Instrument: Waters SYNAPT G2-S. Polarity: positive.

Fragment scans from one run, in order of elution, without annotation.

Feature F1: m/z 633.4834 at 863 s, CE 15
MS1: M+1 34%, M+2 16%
strong (>30%): 264.2675
medium (5-30%): 232.9092 280.2662 282.2738 296.2976 313.2764 321.2408 368.3890 377.2614 498.1253 546.0171 616.6329 617.6414 618.6172

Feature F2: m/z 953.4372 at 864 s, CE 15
strong (>30%): 103.8928 157.8605 184.7827 516.3186 824.4943 828.1199 854.5096 863.5557 876.5539 894.2147 923.6309 925.7712 926.6068 953.4244

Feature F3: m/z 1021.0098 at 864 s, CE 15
strong (>30%): 129.1014 825.0015 902.0944 989.5386 1002.4663 1006.0170 1008.9188 1016.1310 1017.7004 1018.7799 1018.8217 1019.1748 1019.2756 1019.3591

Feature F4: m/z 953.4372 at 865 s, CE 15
strong (>30%): 950.1408 953.4241
medium (5-30%): 824.4901 824.9957 916.3891 925.2628 935.2720 941.8193 944.3038 946.9031 947.8306 950.8151 951.6258 953.4448

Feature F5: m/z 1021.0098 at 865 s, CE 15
strong (>30%): 717.9252 824.9901 890.0112 984.5273 1004.8285 1008.9439 1012.5322 1014.0491 1014.1509 1017.4549 1018.4031 1018.9106 1018.9411 1018.9820

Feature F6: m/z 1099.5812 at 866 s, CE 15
strong (>30%): 824.4901 1090.0017 1096.1022 1097.4325 1099.5746
medium (5-30%): 717.4272 824.9931 941.5298 1048.5853 1074.2650 1078.0000 1083.9562 1095.9324 1097.7758

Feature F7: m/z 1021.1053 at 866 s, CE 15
strong (>30%): 120.0812 631.4024 717.4254 717.9303 824.4908 824.9919 998.0631 1000.3148 1009.1697 1009.2402 1013.3002 1017.3001 1017.8012 1021.0999

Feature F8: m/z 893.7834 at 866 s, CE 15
strong (>30%): 84.0806 86.0965 129.1015 699.3934 717.9307 824.4950 824.9975 836.7343 880.6107 883.0215 885.3807 890.5352 891.4719 892.0737

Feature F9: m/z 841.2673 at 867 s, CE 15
strong (>30%): 84.0810 86.0967 120.0815 129.1014 569.5317 717.9286 773.9645 824.4991 824.9916 833.5677 833.7007 837.3326 839.4988 839.6823

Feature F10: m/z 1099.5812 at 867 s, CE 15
strong (>30%): 824.4932 824.9932 890.5156 1030.0614 1048.0825 1068.5984 1083.4164 1096.4812 1096.9413 1097.2141 1097.2772 1097.6543 1097.7268 1099.5759

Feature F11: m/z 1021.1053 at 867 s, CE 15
strong (>30%): 129.1014 631.4078 717.4304 824.4974 824.9933 987.9866 991.0172 997.5563 998.0595 1004.7448 1004.8421 1007.9982 1018.8256 1021.0958

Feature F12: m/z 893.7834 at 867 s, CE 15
strong (>30%): 120.0806 129.1015 631.4057 717.4269 717.9260 718.4341 773.9647 824.4944 824.9887 890.5150 891.5494 891.8374 891.9021 891.9673

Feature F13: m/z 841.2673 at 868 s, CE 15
strong (>30%): 86.0959 120.0812 129.1019 342.1269 693.3875 699.3832 703.6798 717.4261 817.3187 818.0640 824.4863 824.9932 835.3646 839.4378

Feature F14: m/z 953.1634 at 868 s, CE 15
strong (>30%): 84.0809 129.1024 631.4075 717.4293 717.9284 824.4953 824.9932 861.0912 890.0113 912.1064 932.9219 941.0920 947.6514 953.1672

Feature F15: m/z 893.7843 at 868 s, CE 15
strong (>30%): 120.0806 129.1025 631.4025 717.9312 824.4929 824.9981 825.4934 869.6633 890.0139 890.5156 893.7775
medium (5-30%): 574.8622 717.4213 773.9685

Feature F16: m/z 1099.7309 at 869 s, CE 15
strong (>30%): 1099.7245
medium (5-30%): 717.4302 717.9332 824.4974 824.9941 998.0602 1048.5770 1094.0997 1097.2468 1097.4027 1097.5728 1097.9175 1098.1586 1098.1884

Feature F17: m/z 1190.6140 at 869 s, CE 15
strong (>30%): 717.4318 890.5187 998.0651 1048.0812 1048.5803 1100.1134 1100.1873 1173.0063 1182.5276 1184.8002 1188.2158 1189.0498 1189.1067 1190.5999

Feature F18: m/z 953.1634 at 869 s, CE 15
strong (>30%): 86.0960 120.0812 129.1018 631.4056 717.4305 717.9247 824.4983 824.9932 890.0151 950.7070 951.0964 951.1536 953.1567 953.1776

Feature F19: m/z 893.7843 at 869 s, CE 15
strong (>30%): 84.0802 86.0959 120.0798 129.1013 699.0534 717.4276 717.9281 824.4915 824.9960 825.5017 867.6029 891.5284 892.0240 893.7725

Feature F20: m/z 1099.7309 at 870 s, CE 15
strong (>30%): 1099.7290
medium (5-30%): 717.4253 824.4943 824.9945 1021.5226 1048.0752 1048.5834 1081.6014 1094.3280 1095.9193 1096.9158 1097.4202 1097.6342 1097.7999

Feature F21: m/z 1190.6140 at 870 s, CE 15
strong (>30%): 824.4931 824.9888 998.0577 1048.0796 1048.5764 1143.9990 1182.5862 1186.2030 1187.6375 1188.1753 1188.2946 1188.4410 1188.6145 1190.6174

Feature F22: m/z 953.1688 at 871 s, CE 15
strong (>30%): 84.0806 86.0961 120.0809 717.4279 717.9266 824.4929 824.9938 825.4965 834.4114 890.0154 941.5389 950.4395 950.4693 953.1631

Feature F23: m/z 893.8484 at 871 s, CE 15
strong (>30%): 84.0810 86.0965 120.0810 129.1020 717.4296 717.9284 824.4919 824.9941 880.4676 882.0225 890.8915 891.4822 891.9739 893.8435

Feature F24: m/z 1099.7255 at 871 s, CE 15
strong (>30%): 1099.7302
medium (5-30%): 824.4861 824.9952 985.5530 1048.0876 1048.5830 1077.9260 1086.4058 1086.6354 1095.5802 1097.4722 1097.7006 1097.9199 1098.1038

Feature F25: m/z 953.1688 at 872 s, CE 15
strong (>30%): 84.0808 129.1020 631.4026 824.4943 890.5082 921.9351 922.3286 926.5605 949.8977 950.3813 951.2968 951.5596 953.1625 953.1831

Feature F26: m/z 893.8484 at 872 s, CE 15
strong (>30%): 84.0804 120.0802 129.1020 136.0761 631.4061 717.4286 717.9261 767.9508 773.9699 824.4908 824.9952 883.3432 893.8370 893.8518

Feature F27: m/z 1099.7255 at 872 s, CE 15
strong (>30%): 1099.7188 1099.7343
medium (5-30%): 824.4932 953.6766 997.5589 1032.5082 1066.5746 1067.4553 1095.5321 1096.6207 1097.8566 1098.0698 1098.1143 1098.1754

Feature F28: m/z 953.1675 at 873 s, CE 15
strong (>30%): 129.1008 717.4276 774.4694 824.4927 824.9916 917.8074 926.6862 939.2478 939.6870 949.7383 950.5057 951.0934 951.2903 953.1689

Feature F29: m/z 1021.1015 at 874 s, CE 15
strong (>30%): 129.1016 717.4266 824.9930 890.0116 1003.4621 1006.5897 1009.3849 1011.9321 1016.0190 1016.0781 1018.3603 1019.1045 1019.4478 1021.1120

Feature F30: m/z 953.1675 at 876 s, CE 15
strong (>30%): 129.1016 631.9028 717.4286 810.1292 824.4912 900.3882 929.3260 942.2864 944.9246 946.6700 950.2274 951.1900 951.4006 953.1663
